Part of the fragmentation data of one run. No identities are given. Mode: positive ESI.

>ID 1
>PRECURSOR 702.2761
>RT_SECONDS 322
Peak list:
184.0731  1000
185.0764  121
516.4761  21
640.4681  31
667.4373  21
677.5615  96
699.5473  135

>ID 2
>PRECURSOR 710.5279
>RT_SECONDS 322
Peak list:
59.0613  5
131.0087  5
184.0777  10
185.0728  6
241.1874  5
283.2307  19
341.3179  7
444.2331  6
476.3171  14
477.3060  6
494.4889  7
494.5129  10
503.3102  6
521.4411  12
521.4656  42
569.4548  144
595.9172  6
596.4203  6
651.4730  19
675.5325  7
675.5765  7
680.9998  14
693.4880  9
708.2786  22
710.5198  1000

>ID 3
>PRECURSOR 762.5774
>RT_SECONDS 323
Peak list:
184.0733  141
577.5147  21
704.5246  1000
762.5751  278

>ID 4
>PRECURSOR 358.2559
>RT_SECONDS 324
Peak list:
88.1130  35
136.9262  33
152.0634  70
167.0831  24
229.0467  43
239.0593  29
256.9607  158
256.9794  83
341.0957  1000
341.3548  884
358.2601  378

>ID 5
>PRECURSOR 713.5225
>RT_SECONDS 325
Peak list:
184.0730  277
185.0789  27
528.4814  28
529.4717  37
530.4819  146
572.4750  243
652.4778  23
653.4730  70
654.4802  233
699.5369  58
700.5444  40
704.5213  1000
705.5195  943

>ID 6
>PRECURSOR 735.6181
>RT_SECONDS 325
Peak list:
184.0733  274
339.2917  55
340.2935  47
549.4852  66
550.4910  576
576.5035  24
595.4746  30
677.5598  1000

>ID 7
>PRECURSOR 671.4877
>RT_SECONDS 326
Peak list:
119.0842  139
120.0905  38
184.0717  176
250.2487  22
386.3136  22
516.3669  30
520.3708  31
534.3858  42
612.4745  31
653.4379  46
654.4487  1000

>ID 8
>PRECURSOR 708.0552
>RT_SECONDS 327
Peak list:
124.9984  39
184.0726  1000
185.0756  306
186.0765  240
187.0827  51
476.3123  37
528.4788  99
543.4294  21
543.4478  46
648.4838  21
652.4662  234
667.4377  94
689.5620  602
690.5739  27
692.5342  43
693.5189  23
694.5422  32
704.5245  986
705.5263  51

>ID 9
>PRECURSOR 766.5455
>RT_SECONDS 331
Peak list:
184.0726  143
313.2740  95
339.2903  100
575.5073  11
576.5060  11
577.5134  70
625.5215  25
707.4099  6
707.5527  5
713.5201  7
731.5170  13
749.5322  65
766.5429  1000

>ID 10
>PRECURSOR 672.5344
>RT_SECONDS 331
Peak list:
224.2449  24
236.2381  279
254.2480  24
264.2701  109
282.2831  23
474.4692  124
492.4774  417
510.4943  70
654.5330  1000
672.5444  526

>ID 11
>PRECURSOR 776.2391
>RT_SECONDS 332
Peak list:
184.0731  428
185.0767  20
223.0655  34
267.0011  31
281.0527  87
297.0820  29
341.0201  68
355.0691  219
371.1029  282
429.0852  111
445.1219  147
503.1117  87
519.1436  23
593.4567  238
717.4476  257
718.5432  392
730.5428  1000
731.5480  72
741.1802  38
741.2121  54
774.0101  20
776.2369  831

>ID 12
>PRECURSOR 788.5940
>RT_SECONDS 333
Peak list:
184.0731  135
730.5405  1000
788.5938  263

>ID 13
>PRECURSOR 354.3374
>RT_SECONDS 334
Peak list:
81.0692  35
95.0902  77
97.0644  45
107.0873  41
109.1089  71
111.1129  36
121.1080  50
123.0800  38
123.1159  50
133.1001  79
135.1134  99
137.1263  80
147.1076  41
147.1187  89
155.1386  42
165.1360  44
177.1705  60
189.1622  78
191.1829  63
193.1904  150
203.1909  65
227.2065  103
239.2015  35
273.2630  493
291.2644  1000
337.2394  83
337.2946  104
337.3145  673

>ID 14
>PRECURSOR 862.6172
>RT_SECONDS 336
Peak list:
184.0734  101
520.5077  22
538.5197  51
677.5460  30
731.5453  30
804.5591  1000
862.6091  406

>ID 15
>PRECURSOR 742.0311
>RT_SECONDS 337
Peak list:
124.9955  22
146.9827  42
184.0730  774
185.0742  23
476.3221  65
569.4308  21
569.4644  151
570.4623  121
682.4504  69
693.4382  133
693.4744  54
694.4430  92
694.4691  39
718.5329  31
730.5392  1000
731.5433  887
742.0273  229

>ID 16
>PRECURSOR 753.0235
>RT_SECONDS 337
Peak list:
146.9813  127
184.0730  131
439.2177  54
547.4744  247
548.4780  51
563.5030  241
564.5162  78
569.4551  944
570.4630  187
693.4493  1000
694.4509  212
694.4874  40
730.5414  50
731.5385  42
753.0193  116

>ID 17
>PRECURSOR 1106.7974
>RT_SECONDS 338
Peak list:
184.0699  93
547.4617  28
569.4520  20
693.4354  56
694.4730  31
718.5422  43
725.5815  18
730.5432  699
731.5406  374
752.5217  841
753.4758  17
753.5234  431
753.5803  17
780.5609  17
979.6658  21
1103.2166  18
1106.7954  1000

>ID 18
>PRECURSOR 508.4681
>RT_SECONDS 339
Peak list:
234.2261  21
236.2312  78
250.2528  90
262.2525  653
280.2602  96
460.4483  24
460.4619  30
472.4272  48
472.4536  24
490.4608  1000
490.5129  31

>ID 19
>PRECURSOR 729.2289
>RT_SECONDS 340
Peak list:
184.0728  1000
185.0780  142
219.1808  54
600.5085  23
693.4709  33
694.4549  33
703.5693  50
704.6030  25
718.5410  51
725.5478  85
726.5195  25
727.5070  42
727.5623  51

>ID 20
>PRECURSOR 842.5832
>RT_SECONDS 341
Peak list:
59.0620  22
184.0716  46
246.0896  5
337.2742  12
339.2905  127
340.2922  13
341.3183  5
363.2908  55
365.3035  51
387.2951  10
389.3087  118
391.3215  21
626.5239  29
634.4290  5
755.5410  8
783.5809  6
789.5486  6
807.5438  32
808.5678  5
808.5967  10
824.5636  26
824.5906  26
825.5626  122
839.8824  13
842.5815  1000

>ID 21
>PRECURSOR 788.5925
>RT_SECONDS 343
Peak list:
184.0731  131
730.5406  1000
788.5942  258

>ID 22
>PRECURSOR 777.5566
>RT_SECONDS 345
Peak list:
184.0728  308
185.0759  28
339.2885  61
340.2944  72
341.2982  45
718.5393  88
719.5441  1000
757.5475  29

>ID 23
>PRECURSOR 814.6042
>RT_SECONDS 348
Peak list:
184.0727  101
629.5437  29
673.5095  25
756.5560  1000
814.6072  271

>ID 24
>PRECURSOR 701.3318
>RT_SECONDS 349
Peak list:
184.0725  398
265.2716  33
285.2428  34
286.2460  45
559.4581  123
559.4854  84
560.4796  1000
575.4933  24

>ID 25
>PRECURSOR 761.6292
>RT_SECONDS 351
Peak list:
184.0724  205
576.5124  36
703.5759  1000

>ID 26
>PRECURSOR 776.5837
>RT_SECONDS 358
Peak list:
184.0724  171
577.5175  8
591.5330  45
635.5063  85
718.5403  162
758.5778  10
774.1086  5
776.5797  1000

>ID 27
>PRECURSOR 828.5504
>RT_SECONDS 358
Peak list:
146.9790  5
184.0715  120
185.0768  9
603.5278  16
623.4959  11
628.5444  22
643.5398  9
645.4846  76
647.4753  9
769.4803  68
770.5724  201
810.6027  86
811.5653  14
828.5601  1000

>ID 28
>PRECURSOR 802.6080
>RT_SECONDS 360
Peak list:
184.0731  204
219.1801  47
220.1776  24
603.5422  37
617.5272  43
647.5147  65
732.5669  52
744.4973  29
744.5626  1000
785.5219  24
802.6020  766

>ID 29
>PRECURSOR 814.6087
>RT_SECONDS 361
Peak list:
184.0725  112
342.3074  31
627.5377  92
628.5434  162
629.5436  667
673.5233  21
756.5567  1000

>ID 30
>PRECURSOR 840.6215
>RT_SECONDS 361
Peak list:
184.0713  111
651.5172  29
651.5461  46
654.5531  25
655.5623  61
757.5535  21
782.5705  1000
823.5845  28
840.6133  235

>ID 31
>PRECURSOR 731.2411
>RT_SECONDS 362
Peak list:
124.9980  91
184.0714  1000
185.0756  208
571.4813  24
668.4825  39
670.4802  39
696.4728  119
727.5745  224
728.5225  108
728.5698  186
728.5832  129
729.5527  81
729.5873  61
729.6182  27

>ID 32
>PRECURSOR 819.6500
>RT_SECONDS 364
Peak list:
184.0735  108
732.5542  1000
819.6420  29

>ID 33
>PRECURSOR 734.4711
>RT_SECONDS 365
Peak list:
124.9992  43
184.0725  1000
185.0756  468
186.0770  218
732.2184  67

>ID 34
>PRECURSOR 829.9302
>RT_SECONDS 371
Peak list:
86.0636  39
184.0739  1000
185.0749  53
629.5214  91
629.5560  193
644.5551  77
647.5004  31
746.5598  354
746.6047  66
758.5400  50
758.5925  33
759.5724  199
770.5738  67
771.5582  205
771.6023  201
808.5877  120
811.5999  412
811.6707  86
812.5763  211

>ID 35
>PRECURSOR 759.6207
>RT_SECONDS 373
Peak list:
86.0973  44
124.9995  103
166.0622  20
184.0724  1000
184.8555  42
184.9617  68
185.0748  396
495.3269  22
523.3583  25
576.5067  32
757.1508  200

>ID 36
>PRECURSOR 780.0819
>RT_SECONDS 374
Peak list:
146.9849  66
184.0732  704
185.0779  82
575.5079  105
591.5332  132
597.4893  458
638.9338  31
721.4775  660
721.5585  80
732.5526  55
733.5416  52
758.5645  728
759.5746  1000
760.5885  462
778.0564  57
778.0953  43

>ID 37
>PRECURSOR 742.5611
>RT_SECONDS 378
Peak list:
313.2713  21
340.2934  21
599.5034  98
600.5079  157
601.5114  1000

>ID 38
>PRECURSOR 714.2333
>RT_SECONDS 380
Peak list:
278.2739  22
278.2863  83
296.2922  53
313.2721  70
516.5049  40
534.5234  91
573.4846  1000
696.5765  209

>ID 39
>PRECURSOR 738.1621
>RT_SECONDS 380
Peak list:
164.0011  26
185.0820  56
575.5026  591
597.4678  143
597.4899  1000
599.5097  226
695.4472  569
695.5024  217

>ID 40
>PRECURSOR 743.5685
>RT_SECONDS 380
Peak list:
184.0735  135
313.2740  29
314.2779  51
315.2801  40
599.5060  30
600.5081  238
601.5115  218
602.5145  1000

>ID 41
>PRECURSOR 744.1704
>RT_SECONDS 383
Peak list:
184.0719  644
185.0800  38
313.2732  94
314.2764  108
315.2744  78
316.2827  39
437.2799  29
549.4758  30
549.5172  32
575.4947  51
575.5146  37
600.5036  191
600.5295  45
601.5118  414
602.5103  1000
603.5123  500

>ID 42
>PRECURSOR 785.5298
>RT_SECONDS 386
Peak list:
86.0978  32
125.0004  81
184.0735  1000
185.0759  412
521.3453  21
602.5247  23
783.0851  164

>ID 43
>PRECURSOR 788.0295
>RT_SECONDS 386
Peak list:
125.0003  50
184.0730  1000
185.0769  395
186.0777  258
187.0790  41
603.5417  36
647.5096  50
772.5911  34
785.5951  121

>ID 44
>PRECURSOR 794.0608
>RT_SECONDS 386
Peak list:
124.9958  40
184.0719  409
185.0768  56
247.2346  23
605.5486  36
606.5639  30
608.5614  89
611.4969  185
625.5200  96
650.5284  135
651.5311  209
652.4747  49
652.5345  385
653.5273  166
735.4919  157
735.5403  26
735.5623  26
784.5310  27
784.5768  481
784.6134  258
785.5906  1000
786.5937  658

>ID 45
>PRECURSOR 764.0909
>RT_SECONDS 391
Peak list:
127.0034  23
164.0062  40
184.0746  430
185.0753  136
186.0729  42
214.0858  23
578.5223  75
579.5215  141
579.5436  377
601.5228  169
622.5052  52
623.5091  1000
625.5162  52
625.5409  26
721.5063  97
734.6072  42
735.5830  112
736.5634  42
737.5922  28
744.5505  56
759.5684  28

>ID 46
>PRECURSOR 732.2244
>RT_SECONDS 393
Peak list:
125.0002  23
184.0728  1000
185.0775  66
591.5300  32
714.6072  22

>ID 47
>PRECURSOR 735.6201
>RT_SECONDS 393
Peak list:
86.0973  35
124.9998  86
184.0727  1000
185.0751  459
479.3325  25
496.3403  26
497.3419  39
552.5074  21
733.2276  122

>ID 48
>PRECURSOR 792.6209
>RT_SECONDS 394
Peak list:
184.0729  103
365.3063  23
607.5614  58
651.5355  1000
734.5733  204
784.5863  23

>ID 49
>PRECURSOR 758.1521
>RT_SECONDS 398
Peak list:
124.9971  26
184.0731  1000
185.0771  36
617.5322  46
756.1671  23

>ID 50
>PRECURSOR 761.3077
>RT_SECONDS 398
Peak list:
86.0977  43
125.0000  97
184.0730  1000
184.9628  35
185.0754  272
496.3409  25
497.3443  23
759.1607  105

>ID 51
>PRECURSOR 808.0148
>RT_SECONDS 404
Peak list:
184.0730  392
185.0732  45
603.5320  59
625.5237  162
749.5190  190
786.6042  770
787.6066  1000
788.6113  419

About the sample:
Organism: Homo sapiens
Dose: 200 uM
Method: positive mode QTOF
Time: 24 hours
Genotype: empty vector
Medium: delipidated serum DMEM
Strain: HuH-7_Lok
Material: cells
Treatment: BSA-oleic acid
Dataset: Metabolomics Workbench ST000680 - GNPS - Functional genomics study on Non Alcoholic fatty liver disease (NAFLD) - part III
